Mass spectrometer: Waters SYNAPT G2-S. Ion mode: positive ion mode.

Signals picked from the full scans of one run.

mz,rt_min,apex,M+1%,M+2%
286.949,11.31,3.8e2,-,-
445.163,11.31,3.6e2,-,-
192.173,11.31,3.5e2,-,-
221.161,11.31,3.4e2,-,-
329.188,11.31,3.4e2,-,-
342.863,11.31,2.5e2,-,-
180.065,11.31,2.2e2,-,-
611.416,11.39,1.2e3,-,-
151.086,11.39,5.8e2,-,-
229.103,11.39,5.8e2,-,-
229.066,11.39,5.2e2,-,-
353.206,11.39,4.7e2,-,-
705.499,11.39,3.9e2,-,-
262.178,11.39,3.8e2,-,-
333.330,11.39,3.7e2,-,-
614.805,11.39,3.4e2,-,-
204.148,11.39,3.1e2,-,-
221.113,11.39,2.9e2,-,-
307.185,11.39,2.9e2,-,-
317.133,11.39,2.0e2,-,-
331.208,11.45,8.9e2,-,-
367.148,11.45,6.1e2,-,-
327.249,11.45,4.3e2,-,-
318.119,11.45,3.7e2,-,-
312.256,11.45,3.3e2,-,-
624.844,11.45,2.7e2,-,-
471.233,11.45,2.4e2,-,-
210.083,11.45,1.7e2,-,-
245.097,11.50,1.4e3,-,-
150.101,11.50,8.3e2,-,-
187.093,11.50,6.0e2,-,-
405.165,11.50,4.6e2,-,-
289.150,11.50,3.7e2,-,-
141.982,11.50,3.1e2,-,-
358.838,11.50,2.9e2,-,-
136.074,11.50,2.6e2,-,-
167.094,11.50,2.2e2,-,-
677.430,11.58,8.1e2,-,-
164.105,11.58,4.8e2,-,-
241.176,11.58,3.9e2,-,-
174.101,11.58,3.8e2,-,-
588.799,11.58,3.7e2,-,-
262.110,11.58,3.6e2,-,-
409.268,11.58,2.5e2,-,-
200.236,11.58,2.5e2,-,-
228.230,11.58,2.2e2,-,-
301.159,11.64,1.1e3,-,-
164.142,11.64,4.5e2,-,-
817.652,11.64,3.6e2,-,-
168.112,11.64,3.4e2,-,-
300.881,11.64,2.5e2,-,-
663.448,11.64,2.2e2,-,-
175.097,11.64,2.1e2,-,-
166.084,11.64,2.0e2,-,-
109.075,11.72,8.9e2,-,-
167.078,11.72,5.5e2,-,-
245.133,11.72,5.5e2,-,-
520.814,11.72,4.6e2,-,-
425.128,11.72,4.5e2,-,-
273.129,11.72,3.8e2,-,-
808.734,11.72,3.7e2,-,-
172.152,11.72,2.8e2,-,-
221.073,11.72,2.7e2,-,-
349.180,11.72,2.6e2,-,-
180.101,11.72,2.5e2,-,-
395.237,11.72,2.5e2,-,-
468.800,11.72,1.9e2,-,-
357.144,11.78,2.0e3,30,-
280.094,11.78,6.1e2,-,-
389.092,11.78,4.5e2,-,-
190.132,11.78,4.0e2,-,-
152.106,11.78,3.4e2,-,-
126.065,11.78,3.4e2,-,-
658.785,11.78,3.2e2,-,-
122.070,11.78,3.2e2,-,-
546.819,11.78,2.9e2,-,-
398.237,11.78,2.8e2,-,-
259.151,11.78,2.7e2,-,-
317.046,11.78,2.1e2,-,-
153.063,11.78,2.0e2,-,-
137.106,11.85,1.2e3,-,-
373.117,11.85,1.1e3,-,-
331.205,11.85,7.7e2,-,-
485.295,11.85,6.9e2,-,-
299.144,11.85,3.3e2,-,-
719.514,11.85,3.2e2,-,-
178.095,11.85,2.5e2,-,-
123.091,11.91,1.9e3,-,-
274.168,11.91,6.3e2,-,-
290.072,11.91,5.3e2,-,-
150.126,11.91,5.3e2,-,-
457.269,11.91,4.6e2,-,-
303.101,11.91,4.5e2,-,-
469.325,11.91,4.5e2,-,-
231.133,11.91,3.1e2,-,-
153.067,11.91,2.6e2,-,-
149.081,11.97,7.3e2,-,-
469.320,11.97,6.9e2,-,-
149.106,11.97,5.3e2,-,-
802.789,11.97,4.3e2,-,-
126.076,11.97,4.1e2,-,-
179.116,11.97,4.1e2,-,-
750.779,11.97,3.5e2,-,-
204.123,11.97,2.7e2,-,-
132.079,11.97,2.6e2,-,-
199.094,11.97,2.6e2,-,-
299.106,11.97,2.5e2,-,-
184.111,12.05,4.7e2,-,-
350.252,12.05,4.6e2,-,-
347.127,12.05,4.3e2,-,-
550.618,12.05,4.3e2,-,-
165.137,12.05,4.0e2,-,-
166.132,12.05,3.1e2,-,-
181.132,12.05,3.0e2,-,-
259.092,12.05,2.9e2,-,-
308.204,12.05,2.8e2,-,-
562.796,12.05,2.2e2,-,-
231.097,12.05,2.0e2,-,-
111.091,12.11,1.1e3,-,-
355.150,12.11,4.2e2,-,-
167.090,12.11,3.1e2,-,-
489.191,12.11,2.8e2,-,-
164.080,12.11,2.5e2,-,-
705.124,12.18,1.8e3,55,60
125.107,12.18,1.4e3,-,-
125.090,12.18,9.2e2,-,-
109.075,12.18,8.9e2,-,-
227.124,12.18,4.9e2,-,-
151.097,12.18,4.0e2,-,-
307.184,12.18,3.6e2,-,-
313.234,12.18,3.3e2,-,-
566.877,12.18,3.2e2,-,-
335.215,12.18,3.1e2,-,-
766.756,12.18,3.1e2,-,-
698.768,12.18,2.5e2,-,-
177.138,12.18,2.4e2,-,-
389.246,12.18,2.0e2,-,-
175.122,12.24,4.4e2,-,-
399.245,12.24,3.8e2,-,-
154.097,12.24,3.2e2,-,-
179.129,12.24,2.8e2,-,-
817.653,12.24,2.8e2,-,-
412.845,12.24,2.4e2,-,-
178.132,12.32,6.3e2,-,-
682.792,12.32,3.8e2,-,-
293.170,12.32,3.5e2,-,-
400.213,12.32,3.1e2,-,-
113.070,12.32,2.9e2,-,-
266.840,12.32,2.9e2,-,-
180.079,12.32,2.7e2,-,-
165.047,12.32,2.3e2,-,-
329.227,12.38,4.4e2,-,-
163.121,12.38,3.8e2,-,-
454.825,12.38,3.7e2,-,-
666.821,12.38,3.0e2,-,-
292.070,12.38,2.6e2,-,-
724.765,12.38,2.2e2,-,-
261.143,12.38,2.2e2,-,-
178.158,12.44,3.4e2,-,-
400.817,12.44,3.1e2,-,-
846.688,12.44,2.6e2,-,-
309.202,12.44,2.2e2,-,-
161.018,12.44,2.2e2,-,-
179.062,12.51,1.6e3,-,-
139.097,12.51,5.9e2,-,-
656.786,12.51,4.3e2,-,-
255.056,12.51,3.2e2,-,-
207.121,12.51,2.4e2,-,-
358.147,12.51,2.3e2,-,-
174.126,12.57,1.3e3,-,-
271.185,12.57,1.1e3,-,-
130.064,12.57,7.0e2,-,-
377.117,12.57,6.1e2,-,-
114.892,12.57,5.9e2,-,-
277.102,12.57,4.2e2,-,-
305.155,12.57,3.9e2,-,-
155.153,12.57,3.7e2,-,-
134.095,12.57,3.5e2,-,-
782.729,12.57,3.3e2,-,-
137.070,12.57,3.3e2,-,-
377.174,12.57,3.3e2,-,-
291.155,12.57,3.3e2,-,-
100.956,12.57,3.1e2,-,-
441.298,12.57,2.4e2,-,-
702.860,12.57,2.1e2,-,-
685.428,12.65,1.9e3,-,-
787.576,12.65,5.6e2,-,-
151.122,12.65,5.3e2,-,-
245.134,12.65,5.2e2,-,-
216.834,12.65,4.1e2,-,-
166.107,12.65,4.0e2,-,-
845.691,12.65,3.9e2,-,-
152.106,12.65,3.1e2,-,-
206.126,12.65,2.8e2,-,-
274.095,12.65,2.8e2,-,-
445.161,12.65,2.6e2,-,-
578.773,12.65,2.2e2,-,-
317.118,12.71,2.4e3,-,-
301.138,12.71,6.0e2,-,-
360.359,12.71,4.6e2,-,-
